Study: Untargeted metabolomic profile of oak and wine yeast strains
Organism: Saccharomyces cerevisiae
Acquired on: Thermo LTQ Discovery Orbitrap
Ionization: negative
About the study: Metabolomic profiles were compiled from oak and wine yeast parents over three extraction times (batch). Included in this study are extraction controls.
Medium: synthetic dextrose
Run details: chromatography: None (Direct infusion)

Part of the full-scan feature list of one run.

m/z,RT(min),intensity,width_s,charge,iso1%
163.713,0.27,6.7e4,5,-,-
158.970,0.27,5.7e4,13,-,-
397.075,0.27,5.2e4,7,-,-
655.519,0.28,3.5e5,8,-,-
655.464,0.28,2.9e5,1,-,-
367.105,0.28,1.9e5,9,-,-
156.991,0.28,8.6e4,11,-,-
72.812,0.28,6.3e4,7,-,-
183.018,0.28,4.7e4,6,-,-
655.412,0.29,6.1e5,2,-,-
655.672,0.29,2.0e5,4,-,-
59.050,0.29,1.2e5,5,-,-
72.830,0.29,7.8e4,6,-,-
314.989,0.29,5.1e4,3,-,-
351.221,0.29,3.7e4,12,-,-
308.795,0.29,3.2e4,2,-,-
170.970,0.29,2.9e4,3,-,-
173.094,0.29,2.8e4,3,-,-
163.805,0.30,8.0e4,7,-,-
163.780,0.30,7.3e4,2,-,-
72.778,0.30,6.0e4,7,-,-
196.394,0.30,4.5e4,29,-,-
654.660,0.30,2.1e5,4,-,-
163.697,0.30,7.4e4,2,-,-
163.688,0.30,6.7e4,2,-,-
352.935,0.30,6.0e4,9,-,-
254.967,0.30,4.5e4,4,-,-
72.756,0.30,3.7e4,2,-,-
655.017,0.31,3.9e5,4,-,-
654.548,0.31,1.0e5,3,-,-
95.014,0.31,7.8e4,21,-,-
190.882,0.31,3.3e4,7,-,-
114.029,0.31,2.3e4,3,-,-
72.803,0.32,6.5e4,19,-,-
655.340,0.33,3.1e5,3,-,-
655.613,0.33,2.3e5,3,-,-
163.831,0.33,9.1e4,3,-,-
163.855,0.33,8.1e4,2,-,-
72.829,0.33,7.0e4,4,-,-
99.009,0.33,5.6e4,20,-,-
163.848,0.33,5.1e4,6,-,-
72.830,0.33,5.0e4,6,-,-
72.839,0.33,3.3e4,2,-,-
196.442,0.33,2.6e4,5,-,-
655.221,0.34,3.7e5,6,-,-
163.827,0.34,8.1e4,11,-,-
163.903,0.34,8.0e4,2,-,-
72.846,0.34,6.3e4,2,-,-
654.957,0.35,2.9e5,4,-,-
236.861,0.35,2.3e5,10,-,-
157.064,0.35,1.4e5,14,-,-
326.593,0.35,1.4e5,3,-,-
198.905,0.35,1.3e5,13,-,-
163.812,0.35,1.1e5,6,-,-
163.818,0.35,8.4e4,10,-,-
272.828,0.35,7.9e4,7,-,-
72.812,0.35,7.3e4,7,-,-
173.105,0.35,7.1e4,9,-,-
195.611,0.35,7.0e4,6,-,-
336.817,0.35,6.7e4,12,-,-
196.963,0.35,6.0e4,12,-,-
292.827,0.35,5.0e4,4,-,-
366.109,0.35,4.8e4,11,-,-
272.838,0.35,4.0e4,5,-,-
157.123,0.35,2.8e4,7,-,-
159.007,0.35,1.4e5,13,-,-
163.789,0.35,8.5e4,15,-,-
163.776,0.35,7.9e4,9,-,-
72.801,0.35,6.8e4,16,-,-
73.030,0.35,3.4e4,15,-,-
72.788,0.36,9.6e4,2,-,-
654.664,0.37,1.9e5,2,-,-
93.035,0.37,3.1e4,7,-,-
276.853,0.37,2.9e4,3,-,-
654.615,0.38,1.9e5,2,-,-
163.685,0.38,7.8e4,8,-,-
72.738,0.38,6.8e4,5,-,-
163.736,0.38,5.7e4,2,-,-
654.400,0.38,4.8e4,5,-,-
655.241,0.39,4.0e5,5,-,-
655.598,0.39,3.0e5,4,-,-
163.797,0.39,1.1e5,5,-,-
163.849,0.39,5.5e4,5,-,-
72.841,0.39,5.3e4,6,-,-
655.923,0.39,3.2e4,3,-,-
654.249,0.39,2.6e4,3,-,-
115.017,0.39,1.0e5,15,-,-
72.825,0.39,9.1e4,4,-,-
163.863,0.39,8.7e4,2,-,-
163.838,0.39,7.7e4,7,-,-
72.819,0.39,6.5e4,5,-,-
654.697,0.39,6.1e4,4,-,-
81.652,0.39,2.6e4,5,-,-
655.407,0.40,1.7e5,4,-,-
163.728,0.40,9.3e4,8,-,-
238.859,0.40,4.2e4,11,-,-
326.614,0.41,2.1e5,3,-,-
72.836,0.41,3.9e4,6,-,-
655.322,0.42,5.2e5,2,-,-
655.121,0.42,3.5e5,6,-,-
655.623,0.42,1.3e5,3,-,-
655.435,0.42,1.2e5,3,-,-
163.833,0.42,7.4e4,14,-,-
72.797,0.42,6.8e4,10,-,-
116.960,0.42,6.0e4,15,-,-
125.025,0.42,4.8e4,3,-,-
654.882,0.43,4.5e5,5,-,-
655.261,0.43,3.5e5,2,-,-
654.979,0.43,2.4e5,4,-,-
163.806,0.43,1.0e5,4,-,-
163.784,0.43,7.5e4,4,-,-
72.798,0.43,7.0e4,3,-,-
72.812,0.43,4.1e4,2,-,-
320.843,0.43,3.6e4,8,-,-
211.060,0.43,3.6e4,3,-,-
654.835,0.43,4.1e5,3,-,-
654.303,0.43,6.5e4,5,-,-
72.745,0.43,6.4e4,7,-,-
72.740,0.43,5.0e4,7,-,-
163.734,0.44,9.1e4,11,-,-
655.481,0.44,7.5e4,3,-,-
163.678,0.44,7.0e4,4,-,-
655.552,0.44,7.0e4,4,-,-
72.777,0.44,6.2e4,6,-,-
195.617,0.44,5.5e4,5,-,-
679.507,0.44,4.2e4,2,-,-
73.030,0.44,2.9e4,4,-,-
163.759,0.45,7.2e4,5,-,-
72.787,0.45,6.9e4,7,-,-
163.745,0.45,6.2e4,12,-,-
654.793,0.46,4.2e5,4,-,-
163.720,0.46,9.4e4,3,-,-
72.767,0.46,6.3e4,8,-,-
72.750,0.46,4.6e4,8,-,-
326.648,0.46,4.2e4,5,-,-
699.698,0.46,3.6e4,4,-,-
163.644,0.46,3.5e4,5,-,-
654.913,0.47,4.1e5,6,-,-
655.031,0.47,4.0e5,2,-,-
654.763,0.47,3.7e5,3,-,-
654.673,0.47,2.7e5,5,1,26
326.638,0.47,1.6e5,6,-,-
163.748,0.47,1.1e5,4,-,-
72.773,0.47,7.3e4,4,-,-
163.680,0.47,7.2e4,2,-,-
72.769,0.47,6.7e4,7,-,-
654.747,0.47,2.3e5,3,-,-
163.767,0.47,1.3e5,7,-,-
163.737,0.47,7.4e4,3,-,-
326.589,0.47,5.1e4,7,-,-
72.760,0.47,4.4e4,8,-,-
163.697,0.48,6.9e4,5,-,-
160.950,0.48,6.0e4,13,-,-
159.030,0.48,4.7e4,13,-,-
654.626,0.49,2.4e5,3,-,-
72.762,0.49,6.1e4,9,-,-
293.179,0.49,2.7e4,2,-,-
103.040,0.50,6.7e5,21,-,-
655.351,0.50,4.2e5,6,-,-
655.269,0.50,4.1e5,3,-,-
655.310,0.50,3.3e5,2,3,88
655.451,0.50,2.5e5,5,-,-
220.887,0.50,9.2e4,13,-,-
72.825,0.50,7.3e4,6,-,-
72.820,0.50,7.2e4,6,-,-
205.035,0.50,5.8e4,21,-,-
195.621,0.50,4.3e4,5,-,-
72.817,0.50,3.8e4,6,-,-
655.541,0.51,1.6e5,3,-,-
655.813,0.51,1.2e5,3,-,-
163.862,0.51,9.8e4,3,-,-
72.835,0.51,5.9e4,4,-,-
72.821,0.51,5.9e4,6,-,-
72.838,0.51,5.1e4,4,-,-
72.846,0.51,4.8e4,4,-,-
87.287,0.51,2.8e4,12,-,-
655.064,0.51,3.5e5,7,-,-
654.921,0.52,1.5e5,2,-,-
655.214,0.53,3.7e5,4,-,-
326.620,0.53,1.9e5,5,-,-
72.807,0.53,8.4e4,5,-,-
163.817,0.53,7.9e4,5,-,-
72.805,0.53,7.5e4,3,-,-
72.808,0.53,5.1e4,9,-,-
72.808,0.53,4.6e4,4,-,-
163.821,0.54,1.1e5,2,-,-
163.844,0.54,6.6e4,2,-,-
72.818,0.54,6.4e4,3,-,-
72.830,0.54,5.3e4,4,-,-
72.848,0.54,4.5e4,4,-,-
655.194,0.55,2.8e5,3,-,-
655.479,0.55,1.0e5,3,-,-
72.801,0.55,8.7e4,3,-,-
163.829,0.55,6.0e4,3,-,-
163.857,0.55,4.9e4,4,-,-
419.510,0.55,3.3e4,4,-,-
72.823,0.55,3.2e4,3,-,-
654.930,0.55,3.5e5,5,-,-
72.729,0.55,3.0e4,4,-,-
655.363,0.56,2.0e5,4,-,-
163.824,0.56,5.6e4,6,-,-
654.893,0.57,6.0e5,3,-,-
654.745,0.57,2.4e5,3,-,-
163.723,0.57,1.4e5,3,-,-
163.714,0.57,9.3e4,4,-,-
679.528,0.57,5.7e4,4,-,-
72.731,0.57,2.5e4,2,-,-
72.724,0.57,2.3e4,2,-,-
163.684,0.58,9.5e4,4,-,-
163.649,0.58,6.5e4,4,-,-
72.745,0.58,6.3e4,2,-,-
72.740,0.58,5.8e4,2,-,-
72.755,0.58,5.7e4,2,-,-
163.660,0.58,5.5e4,4,-,-
654.661,0.59,1.5e5,6,1,50
163.734,0.59,7.7e4,9,-,-
654.141,0.59,4.2e4,4,-,-
655.082,0.59,4.0e5,3,-,-
81.650,0.59,2.3e4,4,-,-
163.801,0.60,9.4e4,3,-,-
72.821,0.60,6.2e4,5,-,-
72.802,0.60,6.0e4,4,-,-
73.030,0.60,3.6e4,7,-,-
163.838,0.61,8.6e4,5,-,-
180.989,0.61,2.7e4,7,-,-
308.198,0.61,2.5e4,4,-,-
655.388,0.62,1.8e5,3,-,-
326.584,0.62,1.2e5,3,-,-
163.815,0.62,7.3e4,5,-,-
163.821,0.62,6.9e4,4,-,-
72.811,0.62,6.8e4,4,-,-
72.809,0.62,6.3e4,5,-,-
72.827,0.62,4.8e4,11,-,-
163.876,0.62,4.7e4,4,-,-
205.035,0.62,3.3e4,5,-,-
654.730,0.63,3.2e5,3,-,-
654.610,0.63,2.3e5,3,3,154
654.476,0.63,1.2e5,4,-,-
72.771,0.63,4.9e4,4,-,-
104.044,0.63,2.8e4,6,-,-
654.686,0.64,3.5e5,3,2,114
163.665,0.64,1.2e5,3,-,-
72.743,0.64,8.9e4,2,-,-
157.123,0.64,3.5e4,10,-,-
87.009,0.64,2.9e4,5,-,-
654.992,0.64,2.8e5,4,-,-
163.743,0.64,9.0e4,4,-,-
163.825,0.64,8.1e4,4,-,-
655.604,0.64,7.3e4,2,-,-
485.915,0.64,4.9e4,7,-,-
78.959,0.64,2.7e4,4,-,-
163.789,0.65,1.1e5,2,-,-
72.801,0.65,7.4e4,13,-,-
195.613,0.65,6.3e4,16,-,-
72.813,0.65,5.5e4,5,-,-
163.806,0.65,5.2e4,5,-,-
72.815,0.65,5.0e4,5,-,-
72.802,0.65,3.5e4,2,-,-
72.840,0.65,2.5e4,5,-,-
655.146,0.66,2.2e5,4,-,-
163.810,0.66,7.5e4,5,-,-
72.777,0.67,7.6e4,5,-,-
72.794,0.67,5.1e4,3,-,-
163.718,0.68,8.4e4,10,-,-
654.587,0.68,2.0e5,4,-,-
163.703,0.68,1.0e5,3,-,-
72.736,0.68,6.1e4,5,-,-
654.648,0.69,2.1e5,3,3,118
654.194,0.69,4.7e4,3,-,-
72.723,0.69,4.3e4,4,-,-
654.774,0.70,4.3e5,2,-,-
654.546,0.70,2.2e5,4,-,-
654.497,0.70,2.0e5,2,-,-
654.511,0.70,1.8e5,2,-,-
654.395,0.70,1.6e5,3,-,-
654.412,0.70,1.3e5,2,-,-
654.439,0.70,1.2e5,3,-,-
195.611,0.70,5.9e4,3,-,-
163.624,0.70,4.2e4,4,-,-
655.304,0.72,1.9e5,2,-,-
655.553,0.72,1.1e5,4,-,-
163.810,0.73,8.2e4,2,-,-
